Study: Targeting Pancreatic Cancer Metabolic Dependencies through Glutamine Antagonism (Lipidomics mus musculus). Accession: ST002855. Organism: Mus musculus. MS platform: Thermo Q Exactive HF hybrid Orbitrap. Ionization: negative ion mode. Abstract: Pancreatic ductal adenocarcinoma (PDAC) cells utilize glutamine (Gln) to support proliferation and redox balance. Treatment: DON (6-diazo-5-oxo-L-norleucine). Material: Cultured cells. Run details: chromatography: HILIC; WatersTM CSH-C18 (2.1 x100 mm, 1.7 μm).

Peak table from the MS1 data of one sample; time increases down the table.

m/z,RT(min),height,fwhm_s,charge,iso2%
811.716,17.16,8.9e3,8,-,-
808.741,17.16,6.5e3,8,-,-
928.626,17.16,6.5e3,54,-,-
738.699,17.19,3.5e4,7,1,-
741.673,17.19,3.3e4,7,1,-
785.700,17.21,3.2e4,9,1,-
782.725,17.21,2.3e4,8,1,-
493.499,17.21,1.3e4,12,-,-
758.681,17.21,1.2e4,12,-,-
815.711,17.21,6.7e3,8,-,-
499.312,17.21,6.0e3,11,-,-
835.617,17.23,1.1e4,95,-,-
783.684,17.23,8.3e3,5,-,-
391.149,17.25,1.1e4,31,-,-
944.626,17.25,7.7e3,74,-,-
881.609,17.25,6.4e3,46,-,-
753.674,17.25,6.3e3,6,-,-
791.678,17.27,2.7e4,8,1,-
843.651,17.27,1.7e4,95,-,-
1691.406,17.27,7.7e3,5,-,-
794.653,17.27,7.2e3,5,-,-
1694.385,17.27,7.0e3,5,1,-
883.584,17.27,6.8e3,50,-,-
465.170,17.27,6.6e3,78,-,-
926.623,17.30,2.0e4,47,1,-
865.591,17.30,6.4e3,32,-,-
521.370,17.30,5.1e3,8,-,-
791.609,17.32,1.0e4,81,-,-
855.562,17.32,7.4e3,79,-,-
426.201,17.32,5.2e3,16,-,-
880.609,17.34,1.6e4,67,-,-
723.652,17.34,1.6e4,7,-,-
739.647,17.34,1.2e4,6,-,-
565.348,17.34,8.0e3,156,-,-
863.690,17.36,9.7e3,7,-,-
882.582,17.36,9.4e3,90,-,-
691.538,17.36,6.2e3,16,-,-
353.210,17.36,5.6e3,28,-,-
799.716,17.39,1.9e4,8,-,-
796.741,17.39,1.7e4,7,1,-
752.715,17.39,1.3e4,9,-,-
755.689,17.39,1.1e4,8,1,-
469.318,17.39,7.0e3,33,-,-
523.256,17.39,6.9e3,153,-,-
799.595,17.39,6.0e3,27,-,-
808.626,17.39,5.8e3,40,-,-
761.617,17.41,8.9e3,32,-,-
829.727,17.41,8.1e3,5,-,-
1016.862,17.41,6.6e3,34,-,-
367.274,17.41,5.4e3,35,-,-
460.330,17.41,5.4e3,17,-,-
845.655,17.41,5.3e3,30,-,-
582.402,17.41,5.2e3,45,-,-
507.514,17.43,3.1e4,11,1,-
824.618,17.43,2.9e4,82,1,-
767.689,17.43,1.3e4,6,1,-
764.715,17.43,1.1e4,8,-,-
901.643,17.43,8.8e3,31,-,-
942.788,17.43,6.6e3,11,-,-
801.666,17.43,5.5e3,7,-,-
707.560,17.43,5.1e3,17,-,-
798.595,17.45,1.9e4,71,-,-
954.653,17.45,1.1e4,45,-,-
420.117,17.45,7.4e3,29,-,-
971.672,17.45,6.8e3,38,-,-
383.984,17.45,6.1e3,8,-,-
796.598,17.47,3.8e4,81,-,-
822.641,17.47,2.3e4,33,1,-
673.418,17.47,1.3e4,118,-,-
593.552,17.47,6.3e3,33,-,-
835.636,17.47,5.7e3,48,-,-
729.676,17.47,5.4e3,8,-,-
516.427,17.47,5.2e3,19,-,-
879.607,17.49,2.5e4,66,-,-
909.651,17.49,1.1e4,71,1,-
411.270,17.49,6.2e3,52,-,-
1056.875,17.49,5.8e3,14,-,-
973.647,17.49,5.3e3,45,-,-
606.324,17.49,5.2e3,21,-,-
969.673,17.52,3.3e4,50,1,-
836.619,17.52,7.5e3,69,-,-
1015.860,17.52,7.4e3,44,-,-
740.447,17.52,6.1e3,29,-,-
988.794,17.52,6.0e3,19,-,-
394.263,17.55,3.4e4,275,-,-
866.601,17.55,8.2e3,103,-,-
415.092,17.55,5.7e3,29,-,-
810.757,17.57,3.4e4,6,1,-
813.732,17.57,2.7e4,7,1,-
766.730,17.57,2.5e4,7,-,-
769.705,17.57,2.4e4,7,-,-
908.649,17.57,1.9e4,56,-,-
852.633,17.57,1.5e4,59,-,-
786.712,17.57,1.4e4,6,-,-
748.603,17.57,6.2e3,8,-,-
745.603,17.59,6.3e3,19,-,-
652.609,17.59,5.7e3,6,-,-
438.289,17.59,5.6e3,39,-,-
968.670,17.61,4.5e4,61,-,-
797.592,17.61,3.2e4,76,-,-
451.452,17.61,5.6e3,27,-,-
532.248,17.61,5.5e3,10,-,-
463.346,17.64,1.8e4,132,-,-
729.626,17.64,1.4e4,85,-,-
739.444,17.64,1.2e4,128,-,-
570.347,17.64,8.3e3,82,-,-
493.365,17.64,7.0e3,73,-,-
443.972,17.64,5.9e3,106,-,-
391.148,17.66,1.5e4,25,-,-
659.548,17.66,1.3e4,59,-,-
521.530,17.66,1.2e4,22,-,-
745.458,17.66,8.4e3,69,-,-
395.266,17.66,8.1e3,83,-,-
441.287,17.66,8.0e3,32,-,-
609.583,17.66,7.6e3,23,-,-
630.558,17.66,6.9e3,121,-,-
595.568,17.66,5.3e3,8,-,-
1118.867,17.68,8.4e3,57,-,-
631.371,17.68,7.8e3,50,-,-
465.170,17.68,7.5e3,86,-,-
397.191,17.68,6.2e3,17,-,-
559.332,17.68,5.9e3,13,-,-
509.174,17.68,5.8e3,25,-,-
382.131,17.68,5.3e3,37,-,-
879.666,17.71,7.4e3,114,-,-
393.295,17.74,4.1e4,22,1,-
780.746,17.74,2.1e4,7,-,-
702.598,17.74,1.2e4,73,-,-
539.505,17.74,9.1e3,92,-,-
863.690,17.74,7.8e3,41,-,-
413.270,17.74,7.2e3,88,-,-
788.653,17.74,5.9e3,39,-,-
905.830,17.76,2.5e4,5,-,-
629.555,17.76,1.7e4,114,-,-
567.536,17.76,5.7e3,57,-,-
792.746,17.78,1.5e4,5,-,-
482.332,17.78,1.0e4,206,-,-
607.568,17.78,6.0e3,23,-,-
682.512,17.78,5.8e3,7,-,-
847.671,17.80,3.8e4,55,-,-
435.315,17.80,2.0e4,131,-,-
786.503,17.80,1.4e4,32,-,-
479.265,17.80,1.1e4,83,-,-
362.982,17.80,6.9e3,75,-,-
1076.851,17.80,6.7e3,18,-,-
361.969,17.80,5.9e3,12,-,-
499.311,17.80,5.5e3,11,-,-
545.185,17.80,5.5e3,22,-,-
379.252,17.80,5.5e3,24,-,-
532.248,17.80,5.2e3,27,-,-
932.877,17.82,1.5e4,6,-,-
949.809,17.82,8.0e3,6,-,-
554.117,17.82,5.8e3,18,-,-
367.274,17.82,5.3e3,33,-,-
851.631,17.84,2.4e4,65,-,-
535.546,17.84,1.5e4,9,-,-
621.583,17.84,9.0e3,47,-,-
801.666,17.84,8.9e3,45,-,-
863.648,17.84,7.6e3,45,-,-
877.664,17.87,2.4e4,111,-,-
701.595,17.87,2.0e4,127,-,-
633.583,17.87,9.1e3,28,-,-
395.243,17.87,7.2e3,52,-,-
1076.821,17.87,6.8e3,85,-,-
697.438,17.87,6.4e3,59,-,-
452.107,17.87,6.0e3,32,-,-
465.203,17.87,5.5e3,11,-,-
794.762,17.90,2.9e4,5,-,-
838.788,17.90,2.1e4,6,1,-
841.762,17.90,1.4e4,6,-,-
373.278,17.90,1.2e4,97,-,-
447.350,17.90,1.2e4,46,-,-
405.268,17.90,1.1e4,118,-,-
488.396,17.90,9.2e3,109,-,-
623.599,17.90,7.8e3,29,-,-
787.650,17.90,7.7e3,51,-,-
921.714,17.90,7.4e3,57,-,-
642.449,17.90,7.2e3,42,-,-
431.193,17.90,6.8e3,53,-,-
477.312,17.90,6.7e3,40,-,-
453.304,17.92,1.8e4,143,-,-
405.978,17.92,8.4e3,127,-,-
401.143,17.92,5.8e3,26,-,-
505.229,17.92,5.4e3,25,-,-
848.674,17.94,2.3e4,48,-,-
878.666,17.94,1.6e4,113,-,-
360.187,17.94,1.6e4,230,-,-
867.635,17.94,1.5e4,108,-,-
505.147,17.94,7.5e3,97,-,-
919.711,17.96,2.2e4,106,-,-
684.434,17.96,8.4e3,63,-,-
583.353,17.96,7.1e3,58,-,-
789.611,17.98,2.1e4,51,-,-
834.659,17.98,1.1e4,72,-,-
924.796,17.98,1.0e4,13,-,-
779.596,17.98,9.6e3,72,-,-
787.505,17.98,8.4e3,100,-,-
518.396,17.98,6.2e3,17,-,-
432.953,17.98,6.0e3,11,-,-
682.512,17.98,5.4e3,16,-,-
490.201,18.01,5.3e3,30,-,-
951.646,18.04,3.1e4,60,1,-
533.406,18.04,2.1e4,109,1,-
561.303,18.04,1.4e4,162,-,-
395.194,18.04,1.3e4,170,-,-
649.615,18.04,7.9e3,35,1,-
549.562,18.04,7.7e3,29,-,-
555.214,18.04,6.3e3,119,-,-
597.261,18.04,5.6e3,23,-,-
491.213,18.04,5.4e3,34,-,-
393.293,18.07,4.7e4,162,-,-
861.687,18.07,2.8e4,52,-,-
672.416,18.07,2.6e4,132,-,-
446.358,18.07,1.6e4,113,-,-
820.777,18.07,1.3e4,6,-,-
790.614,18.07,1.2e4,50,-,-
420.242,18.07,1.1e4,174,-,-
1040.710,18.07,8.9e3,60,-,-
909.599,18.07,8.9e3,59,-,-
369.301,18.07,8.7e3,29,-,-
647.599,18.07,8.1e3,37,-,-
428.338,18.07,5.8e3,60,-,-
1109.827,18.07,5.3e3,9,-,-
409.405,18.07,5.2e3,26,-,-
673.614,18.07,5.2e3,12,-,-
832.661,18.10,4.1e4,56,-,-
623.574,18.10,4.0e4,102,-,-
393.172,18.10,2.1e4,253,-,-
918.741,18.10,1.5e4,6,-,-
612.395,18.10,1.5e4,115,1,67
412.216,18.10,1.3e4,77,-,-
560.248,18.10,1.1e4,62,-,-
516.427,18.10,7.9e3,38,-,-
426.200,18.10,7.1e3,23,-,-
382.169,18.10,7.0e3,62,-,-
595.542,18.12,2.9e4,95,1,-
635.599,18.12,9.3e3,31,-,-
560.443,18.12,8.4e3,90,-,-
353.210,18.12,7.3e3,86,-,-
505.578,18.12,7.0e3,105,-,-
559.331,18.12,6.9e3,15,-,-
353.231,18.12,5.7e3,22,-,-
407.169,18.12,5.3e3,12,-,-
507.380,18.14,5.5e4,102,-,-
913.765,18.14,4.9e4,6,-,-
923.794,18.14,4.6e4,6,-,-
862.690,18.14,1.7e4,48,-,-
425.103,18.14,1.1e4,13,-,-
965.804,18.14,9.2e3,13,1,-
511.473,18.14,6.9e3,53,-,-
488.317,18.14,6.0e3,48,-,-
567.536,18.14,5.5e3,19,-,-
541.165,18.14,5.3e3,42,-,-
630.369,18.17,1.3e4,118,-,-
953.648,18.17,1.1e4,62,-,-
637.615,18.17,9.1e3,30,-,-
395.266,18.17,6.8e3,33,-,-
658.589,18.17,6.6e3,39,-,-
830.539,18.17,6.1e3,9,-,-
408.191,18.17,5.4e3,15,-,-
822.793,18.19,2.4e4,6,1,-
381.113,18.19,1.6e4,102,-,-
423.226,18.19,1.2e4,125,-,-
414.147,18.19,7.6e3,117,-,-
761.618,18.19,6.5e3,10,-,-
1119.870,18.19,6.4e3,90,-,-
366.237,18.19,6.2e3,6,-,-
577.593,18.19,6.1e3,16,-,-
833.658,18.21,1.9e4,68,-,-
651.630,18.21,7.4e3,38,-,-
377.158,18.23,1.7e4,94,-,-
506.148,18.23,1.3e4,136,-,-
374.327,18.23,1.2e4,160,-,-
359.155,18.23,1.0e4,69,-,-
594.165,18.23,9.5e3,104,-,-
528.427,18.23,8.8e3,83,-,-
353.003,18.23,8.1e3,96,-,-
509.147,18.25,1.7e4,106,-,-
876.707,18.25,8.2e3,56,-,-
980.686,18.25,5.7e3,43,-,-
748.603,18.25,5.3e3,15,-,-
661.615,18.25,5.3e3,23,-,-
952.827,18.27,1.6e4,4,-,-
391.154,18.27,1.5e4,16,-,-
937.730,18.27,1.1e4,40,-,-
1118.867,18.27,9.4e3,29,-,-
910.684,18.27,7.0e3,5,1,-
987.792,18.27,6.5e3,63,-,-
703.734,18.27,6.3e3,8,-,-
370.169,18.30,1.5e4,94,-,-
658.400,18.30,7.3e3,6,-,-
511.149,18.30,7.1e3,102,-,-
1102.880,18.30,6.4e3,5,-,-
361.969,18.30,5.9e3,18,-,-
656.556,18.30,5.9e3,28,-,-
488.230,18.30,5.1e3,15,-,-
466.328,18.32,1.2e4,94,-,-
665.646,18.32,8.6e3,37,-,-
663.630,18.32,7.6e3,32,-,-
353.200,18.32,6.9e3,50,-,-
905.695,18.32,6.5e3,12,-,-
920.757,18.34,2.4e4,6,-,-
946.773,18.34,2.2e4,6,1,-
501.242,18.34,1.9e4,259,-,-
919.753,18.34,1.6e4,6,-,-
441.287,18.34,8.0e3,39,-,-
509.174,18.34,7.0e3,21,-,-
412.145,18.34,6.9e3,54,-,-
627.521,18.34,6.5e3,26,-,-
1205.944,18.34,5.8e3,10,-,-
398.169,18.34,5.5e3,16,-,-
419.239,18.37,4.1e4,262,-,-
593.161,18.37,2.1e4,122,-,-
358.287,18.37,9.8e3,79,-,-
1041.712,18.37,7.7e3,32,-,-
384.141,18.37,7.1e3,153,-,-
691.662,18.37,7.0e3,38,-,-
591.609,18.37,6.3e3,16,-,-
655.393,18.37,6.1e3,53,-,-
643.490,18.37,5.2e3,19,-,-
389.291,18.39,1.7e4,86,-,-
517.393,18.39,1.5e4,102,1,-
473.219,18.39,1.5e4,93,-,-
357.122,18.39,1.4e4,53,-,-
1134.907,18.39,1.3e4,66,-,-
391.423,18.39,1.2e4,40,-,-
477.344,18.39,1.0e4,101,-,-
382.131,18.39,9.3e3,61,-,-
423.279,18.39,5.3e3,39,-,-
460.330,18.39,5.2e3,42,-,-
507.372,18.41,5.5e4,110,1,-
941.794,18.41,4.5e4,5,1,44
951.824,18.41,3.2e4,5,-,-
391.151,18.41,1.8e4,66,-,-
875.706,18.41,1.5e4,63,-,-
418.325,18.41,1.2e4,86,-,-
895.682,18.41,1.2e4,46,-,-
363.257,18.41,9.8e3,84,-,-
993.835,18.41,9.7e3,5,-,-
436.335,18.41,6.2e3,18,-,-
434.258,18.41,6.0e3,109,-,-
658.367,18.41,5.2e3,16,-,-
536.370,18.41,5.2e3,37,-,-
920.714,18.43,1.5e4,114,1,-
1224.915,18.43,8.7e3,59,-,-
448.274,18.43,8.6e3,170,-,-
689.646,18.43,6.9e3,27,-,-
675.630,18.43,6.3e3,54,-,-
1371.138,18.43,6.3e3,13,-,-
994.696,18.45,2.3e4,72,1,28
459.327,18.45,1.6e4,95,-,-
790.405,18.45,7.0e3,38,-,-
383.143,18.47,1.1e4,42,-,-
368.361,18.47,7.7e3,97,-,-
389.112,18.47,7.4e3,58,-,-
534.410,18.47,6.2e3,19,-,-
1083.759,18.47,6.0e3,23,-,-
471.380,18.47,5.8e3,20,-,-
617.546,18.47,5.5e3,11,-,-
624.577,18.50,1.6e4,84,-,-
404.310,18.50,9.2e3,92,-,-
1135.907,18.50,7.4e3,14,-,-
621.469,18.50,6.5e3,16,-,-
505.229,18.50,6.4e3,8,-,-
474.222,18.50,5.2e3,22,-,-
397.108,18.52,2.4e4,84,-,-
878.747,18.52,1.1e4,5,-,-
1019.818,18.52,1.0e4,10,-,-
855.586,18.52,6.8e3,37,-,-
502.246,18.52,6.2e3,13,-,-
938.703,18.52,6.2e3,36,-,-
492.794,18.52,5.4e3,20,-,-
381.241,18.52,5.3e3,29,-,-
491.214,18.52,5.2e3,16,-,-
993.693,18.54,3.2e4,68,-,-
979.856,18.54,1.0e4,9,-,-
1180.865,18.54,8.9e3,76,-,-
679.662,18.54,8.8e3,31,-,-
677.646,18.54,8.3e3,43,-,-
789.410,18.54,5.9e3,20,-,-
381.262,18.54,5.2e3,31,-,-
389.273,18.56,1.1e4,79,-,-
1082.756,18.56,9.8e3,61,-,-
374.318,18.56,7.6e3,30,-,-
1136.878,18.56,6.1e3,10,-,-
473.306,18.56,5.8e3,14,-,-
745.781,18.56,5.5e3,5,-,-
874.708,18.58,3.5e4,60,-,-
651.605,18.58,1.6e4,102,-,-
1005.787,18.58,1.4e4,17,-,-
407.816,18.58,1.0e4,62,-,-
961.758,18.58,8.3e3,42,-,-
484.213,18.58,7.2e3,82,-,-
463.182,18.58,7.0e3,142,-,-
726.481,18.58,6.3e3,16,-,-
693.677,18.58,6.0e3,32,-,-
682.512,18.58,5.8e3,15,-,-
501.135,18.61,1.5e4,109,-,-
477.198,18.61,8.5e3,99,-,-
1041.712,18.61,7.3e3,8,-,-
